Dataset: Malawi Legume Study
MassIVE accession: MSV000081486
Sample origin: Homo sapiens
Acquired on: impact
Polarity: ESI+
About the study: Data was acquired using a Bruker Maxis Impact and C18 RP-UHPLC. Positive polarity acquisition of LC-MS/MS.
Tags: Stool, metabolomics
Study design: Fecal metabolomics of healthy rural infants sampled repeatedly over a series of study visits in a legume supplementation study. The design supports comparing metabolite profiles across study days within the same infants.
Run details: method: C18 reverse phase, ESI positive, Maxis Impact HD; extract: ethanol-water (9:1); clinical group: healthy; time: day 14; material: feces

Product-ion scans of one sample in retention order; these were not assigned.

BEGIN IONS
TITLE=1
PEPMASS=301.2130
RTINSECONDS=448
84.099 2
85.034 1
85.107 2
86.110 2
87.053 1
90.071 1
95.091 1
97.107 1
99.123 1
99.982 1
110.113 1
113.138 1
118.099 1
122.112 1
123.119 1
132.113 1
154.169 1
160.143 1
166.128 1
179.178 1
188.169 1
196.155 1
220.217 1
222.233 1
239.234 2
240.245 6
257.251 4
258.255 16
259.253 4
276.263 5
276.316 1
277.272 2
282.282 1
283.122 1
287.112 1
301.212 100
END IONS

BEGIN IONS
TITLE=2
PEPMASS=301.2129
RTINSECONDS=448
80.923 1
83.093 2
85.107 2
89.066 1
95.091 1
98.112 1
110.110 2
111.085 1
113.139 1
115.079 1
123.122 1
132.114 1
136.105 1
137.132 1
167.146 1
182.164 1
195.176 1
217.112 1
239.234 1
240.242 5
241.247 1
257.203 1
257.251 1
258.251 15
259.211 1
259.259 3
260.258 1
275.267 1
276.264 4
277.118 1
277.261 1
282.258 1
285.296 1
299.143 1
299.277 1
301.212 100
END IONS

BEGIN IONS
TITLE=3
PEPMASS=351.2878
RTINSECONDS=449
80.951 1
89.111 1
95.020 1
97.005 1
101.048 1
120.082 1
121.083 1
121.109 1
128.992 1
149.084 1
155.090 1
164.087 1
166.090 1
177.126 1
187.981 1
215.057 1
217.109 1
221.180 1
235.183 1
235.201 1
303.100 1
305.243 1
306.281 1
309.238 1
331.194 1
331.281 1
333.223 1
333.278 1
334.872 1
340.227 1
347.190 1
349.218 1
349.272 2
349.320 2
349.364 1
351.288 100
END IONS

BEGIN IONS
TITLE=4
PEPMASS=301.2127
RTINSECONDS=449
83.092 3
84.096 2
85.105 5
89.067 3
95.091 3
103.081 2
110.108 2
124.124 3
125.099 2
147.120 2
181.098 2
223.136 4
238.229 2
239.238 2
240.243 14
241.250 4
247.032 2
257.265 4
257.977 2
258.212 3
258.253 30
259.257 3
276.232 2
276.262 4
282.276 4
299.103 2
299.146 2
299.284 2
301.214 100
END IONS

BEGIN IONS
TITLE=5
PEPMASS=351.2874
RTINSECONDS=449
124.998 3
137.138 4
149.028 3
221.117 3
230.142 3
306.241 3
313.207 3
328.730 2
347.178 2
349.192 3
349.345 3
351.288 100
END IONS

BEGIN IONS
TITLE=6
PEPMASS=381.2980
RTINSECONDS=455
99.051 5
118.092 5
128.068 4
128.990 5
131.001 6
140.988 6
142.993 4
159.011 5
167.042 9
170.996 11
174.993 10
175.999 9
176.996 4
189.011 11
203.002 7
205.022 4
213.046 11
217.043 7
271.296 5
299.132 5
304.028 5
321.322 5
338.338 19
339.182 8
340.171 6
341.180 11
357.071 7
357.190 15
358.197 6
359.192 8
360.176 5
361.180 5
379.199 5
379.280 15
379.335 4
381.300 100
END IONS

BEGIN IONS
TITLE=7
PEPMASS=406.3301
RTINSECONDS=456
97.109 7
118.092 8
120.084 9
130.050 6
133.081 6
149.028 6
151.097 5
178.121 4
179.110 6
184.077 6
201.087 6
205.146 5
229.091 4
239.064 9
241.054 6
246.204 5
264.278 4
303.190 6
309.046 4
309.213 5
337.104 6
339.210 9
345.315 5
348.161 6
360.324 13
363.186 5
389.342 5
404.261 5
406.334 100
END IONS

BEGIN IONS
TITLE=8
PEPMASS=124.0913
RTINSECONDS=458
81.078 4
107.072 6
124.092 100
END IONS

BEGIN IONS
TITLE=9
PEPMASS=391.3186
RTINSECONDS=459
123.086 1
211.147 1
256.109 1
274.881 2
290.883 1
300.134 1
322.334 2
325.128 1
331.168 2
337.181 3
340.209 1
340.733 2
345.232 2
349.014 2
349.178 2
353.288 1
367.183 2
382.351 2
389.115 1
389.165 2
389.257 2
389.303 14
389.348 1
389.387 1
391.321 100
END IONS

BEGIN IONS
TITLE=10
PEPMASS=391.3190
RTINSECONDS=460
80.954 2
81.073 2
109.106 1
111.029 2
159.067 2
166.809 2
188.999 1
204.089 1
229.089 1
233.049 2
235.168 2
249.046 1
253.034 2
254.093 2
272.132 1
273.178 1
290.137 1
305.186 1
313.251 1
317.155 2
361.162 1
363.203 1
388.996 1
389.270 2
389.304 10
389.384 3
391.320 100
END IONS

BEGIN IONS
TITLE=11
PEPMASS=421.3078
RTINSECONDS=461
75.050 2
85.036 2
115.079 3
121.106 2
124.078 2
132.089 2
132.105 3
134.111 2
139.013 1
151.106 2
154.994 1
186.148 2
190.088 2
196.969 1
216.892 1
221.050 2
224.140 1
226.949 1
235.091 2
320.207 1
321.140 1
334.175 1
340.727 2
351.009 2
355.199 1
358.143 2
363.244 2
376.365 2
378.380 1
421.308 100
END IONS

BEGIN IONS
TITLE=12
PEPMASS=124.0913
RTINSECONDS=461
106.073 8
116.977 4
124.093 100
END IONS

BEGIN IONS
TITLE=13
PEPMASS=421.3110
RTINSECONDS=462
85.029 8
85.110 11
86.103 18
104.066 11
120.085 16
132.106 9
133.104 6
151.144 9
157.108 13
166.088 6
167.093 6
169.872 14
177.972 6
216.927 7
226.953 6
241.107 9
241.200 6
243.215 6
261.075 8
284.811 6
296.910 9
302.289 7
321.124 6
353.182 7
353.258 8
365.242 10
365.386 6
400.847 6
402.379 7
419.350 19
421.308 100
END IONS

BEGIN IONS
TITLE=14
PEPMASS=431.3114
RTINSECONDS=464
85.035 13
86.101 5
90.990 9
94.072 9
120.089 15
123.082 8
148.044 9
153.980 5
158.967 6
165.988 5
166.090 10
184.887 5
191.020 8
209.230 7
226.953 13
240.128 8
261.183 6
346.135 5
365.239 7
370.158 6
401.346 7
413.317 5
428.375 9
429.242 5
429.282 6
429.374 22
431.316 100
END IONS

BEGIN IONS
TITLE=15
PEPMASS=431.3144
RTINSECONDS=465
120.084 7
133.974 9
143.081 8
147.119 6
151.943 5
158.955 6
166.056 6
166.092 35
196.102 8
205.125 4
213.100 8
226.953 6
279.160 5
296.152 8
332.956 6
337.137 5
337.323 4
365.292 6
377.386 6
389.269 9
413.273 5
420.688 8
429.278 10
431.317 100
END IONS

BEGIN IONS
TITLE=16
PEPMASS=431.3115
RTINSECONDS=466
85.032 6
120.086 5
135.125 4
158.967 4
166.094 6
226.948 3
237.171 4
237.220 5
238.056 4
296.965 3
328.255 4
340.799 7
347.227 4
365.241 3
372.285 4
373.268 3
379.273 3
391.190 11
395.316 5
404.417 5
413.217 4
428.318 3
428.376 5
429.274 4
431.311 100
END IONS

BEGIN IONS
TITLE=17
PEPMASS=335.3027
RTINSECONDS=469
95.090 11
97.111 13
109.100 10
121.105 13
122.090 12
139.090 24
149.050 10
149.109 14
162.106 23
164.135 10
167.115 12
169.050 13
193.180 20
196.866 14
227.108 12
280.263 11
297.262 16
301.268 12
308.895 13
317.283 15
318.130 15
318.301 14
320.269 9
335.305 100
END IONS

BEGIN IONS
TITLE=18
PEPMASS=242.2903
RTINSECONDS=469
146.086 60
202.070 100
219.984 57
226.140 51
END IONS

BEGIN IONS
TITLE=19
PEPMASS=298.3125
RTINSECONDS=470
130.069 7
161.140 6
174.934 8
200.072 8
205.005 10
232.092 5
256.265 7
260.017 7
279.242 10
298.315 100
END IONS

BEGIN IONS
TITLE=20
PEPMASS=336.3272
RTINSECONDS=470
81.032 18
81.074 41
82.072 24
83.053 20
83.082 17
85.072 18
95.089 48
96.096 25
97.110 22
100.079 44
114.097 33
119.087 17
121.087 18
123.118 18
125.106 18
128.110 16
139.089 39
139.114 17
139.154 17
151.143 20
153.131 17
157.148 17
175.150 49
179.184 21
181.165 36
181.194 22
182.156 17
196.137 22
198.191 18
203.180 18
240.242 43
243.205 20
262.269 20
319.304 100
320.305 27
323.707 18
END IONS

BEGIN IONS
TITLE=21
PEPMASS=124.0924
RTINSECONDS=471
116.901 6
116.977 11
124.091 100
END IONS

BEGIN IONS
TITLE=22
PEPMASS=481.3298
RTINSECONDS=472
120.080 7
155.012 6
166.064 6
194.120 8
220.136 6
227.075 5
233.079 7
242.843 5
288.931 8
299.243 5
313.268 6
339.233 100
340.203 6
340.235 13
341.307 6
342.315 5
384.352 6
397.286 9
421.366 9
452.356 5
464.309 6
479.363 5
481.325 24
END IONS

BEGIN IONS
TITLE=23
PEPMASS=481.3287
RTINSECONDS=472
90.983 4
135.000 5
140.069 4
165.087 10
166.067 7
167.078 6
186.091 4
194.118 5
224.006 4
226.956 4
233.139 5
239.239 6
240.109 5
271.238 4
310.805 5
313.270 4
330.659 5
331.300 4
339.166 5
339.231 100
340.236 25
358.245 4
364.333 4
391.165 7
394.147 5
417.223 5
418.375 4
421.295 6
436.149 6
442.193 4
444.950 5
461.801 4
462.326 5
479.316 4
479.365 6
481.326 23
END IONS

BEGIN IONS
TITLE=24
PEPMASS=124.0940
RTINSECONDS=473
116.979 5
124.091 100
END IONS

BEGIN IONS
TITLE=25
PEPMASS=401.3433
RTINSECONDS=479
85.036 7
87.102 3
95.093 4
99.123 4
105.077 3
117.963 5
133.980 3
135.088 4
145.104 7
158.111 4
159.088 4
163.152 4
165.170 5
175.114 9
177.130 4
184.076 4
189.126 5
197.141 4
245.217 4
265.196 3
268.270 3
284.820 3
289.256 3
299.158 6
307.017 3
340.301 3
344.764 4
358.993 4
365.308 4
378.010 12
378.943 3
378.999 5
381.357 3
398.219 4
399.324 7
401.343 100
END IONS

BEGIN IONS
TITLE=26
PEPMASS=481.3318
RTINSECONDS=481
81.077 4
85.024 4
140.070 10
143.119 6
145.098 4
147.122 6
149.115 4
165.094 10
168.946 7
171.211 4
194.117 9
206.117 6
208.062 4
219.020 4
220.136 4
225.101 4
310.222 5
310.311 4
313.277 4
337.127 6
339.144 5
339.232 100
339.347 3
340.231 29
341.231 3
343.223 4
357.144 5
365.302 6
381.272 6
402.190 4
421.307 9
422.211 3
479.167 4
479.254 7
479.341 7
481.329 29
END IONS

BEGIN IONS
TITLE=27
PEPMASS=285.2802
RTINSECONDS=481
81.078 8
83.090 6
85.110 7
89.067 5
95.093 5
101.062 10
103.080 15
111.081 6
117.095 9
136.130 7
139.119 7
165.168 5
177.156 4
191.180 5
196.180 5
243.120 6
245.105 4
247.208 7
265.235 5
285.284 100
END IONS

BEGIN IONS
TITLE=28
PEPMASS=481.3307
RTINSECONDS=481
86.104 8
90.964 5
128.905 4
130.044 5
133.100 5
140.072 94
141.072 6
153.057 6
166.094 6
179.070 6
194.118 15
212.095 5
219.063 5
223.096 6
247.059 4
291.168 4
311.200 5
313.990 4
315.270 4
320.325 5
339.229 100
340.163 4
340.231 28
357.236 7
399.324 4
416.239 4
419.317 5
422.298 4
438.124 4
440.388 4
456.328 6
460.376 10
478.370 10
479.316 14
479.361 10
481.327 34
END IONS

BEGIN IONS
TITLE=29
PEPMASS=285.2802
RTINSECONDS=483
81.076 15
85.105 7
86.109 5
89.065 16
97.107 6
101.067 8
109.104 4
111.124 5
113.134 5
117.104 6
121.095 7
127.153 5
139.117 5
149.127 5
159.133 4
177.154 6
187.175 5
241.144 6
243.230 3
265.255 7
285.282 100
END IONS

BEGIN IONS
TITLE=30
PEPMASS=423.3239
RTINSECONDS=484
85.035 17
86.101 16
102.980 7
111.120 6
131.033 5
132.105 12
157.076 8
165.089 7
172.982 5
174.989 8
176.146 5
181.139 8
184.994 5
187.025 5
187.160 5
195.121 6
205.195 5
209.040 5
215.060 5
227.037 6
231.148 8
256.086 5
285.253 5
288.978 6
300.203 5
310.315 5
359.207 8
360.217 10
377.227 7
395.225 11
397.224 5
400.061 7
406.247 5
406.314 5
421.232 23
423.320 100
END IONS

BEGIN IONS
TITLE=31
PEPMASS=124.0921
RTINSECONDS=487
83.065 6
97.082 6
115.968 5
124.092 100
END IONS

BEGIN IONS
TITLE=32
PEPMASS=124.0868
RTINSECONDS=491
76.955 40
83.066 100
84.049 52
115.968 40
END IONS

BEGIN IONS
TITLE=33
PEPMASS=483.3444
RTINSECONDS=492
85.033 5
97.109 11
137.967 5
142.028 6
158.065 5
162.129 5
167.071 6
173.021 5
194.125 6
196.134 7
248.221 5
309.139 7
310.314 6
312.296 7
313.218 8
393.175 6
402.025 8
406.378 7
424.186 8
438.851 6
480.299 8
480.391 5
481.248 6
481.350 6
481.382 8
481.550 6
483.347 100
END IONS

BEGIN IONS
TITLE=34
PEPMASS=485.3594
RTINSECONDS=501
80.954 5
86.069 9
120.086 6
145.109 6
164.078 5
184.893 5
203.092 5
220.138 5
280.167 4
305.180 5
319.001 6
320.879 5
324.089 4
326.097 4
335.270 4
346.683 4
423.379 8
444.959 6
445.360 5
449.261 8
466.404 5
482.405 11
483.239 5
483.405 13
483.440 5
485.358 100
END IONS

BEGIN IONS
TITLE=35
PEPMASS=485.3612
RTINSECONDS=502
109.109 6
151.095 9
180.099 11
184.890 9
194.117 10
205.200 6
208.138 7
221.091 11
269.315 10
285.817 8
318.183 9
326.285 24
447.276 6
452.962 11
465.428 10
466.367 9
468.265 9
483.357 7
485.367 100
END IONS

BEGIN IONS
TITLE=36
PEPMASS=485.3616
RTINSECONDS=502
117.094 4
133.101 4
162.122 3
208.131 3
282.105 7
284.809 4
311.249 3
325.116 5
341.197 4
341.248 3
342.283 3
345.232 6
352.809 5
382.765 3
401.180 3
401.787 5
436.786 3
482.291 5
482.423 4
482.479 3
483.367 5
483.481 4
485.360 100
END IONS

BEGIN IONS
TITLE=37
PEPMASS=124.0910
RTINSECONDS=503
116.978 2
124.091 100
END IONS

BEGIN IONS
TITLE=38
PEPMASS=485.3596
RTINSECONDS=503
80.956 11
85.038 8
89.065 8
98.105 11
98.989 7
158.967 8
162.899 7
179.062 5
184.890 5
193.198 7
195.089 9
207.104 5
216.928 5
280.300 5
284.821 7
285.287 6
313.251 9
324.823 9
326.286 17
341.245 5
342.802 9
352.304 6
353.267 5
371.287 5
374.839 5
457.658 12
482.238 5
482.400 23
485.364 100
END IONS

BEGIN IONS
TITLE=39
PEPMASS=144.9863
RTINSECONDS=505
121.938 4
121.971 100
123.967 4
131.965 11
144.986 35
END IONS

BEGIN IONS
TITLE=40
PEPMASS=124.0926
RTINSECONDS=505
83.067 5
101.956 1
102.961 1
107.065 1
115.967 3
116.978 2
118.980 1
124.091 100
END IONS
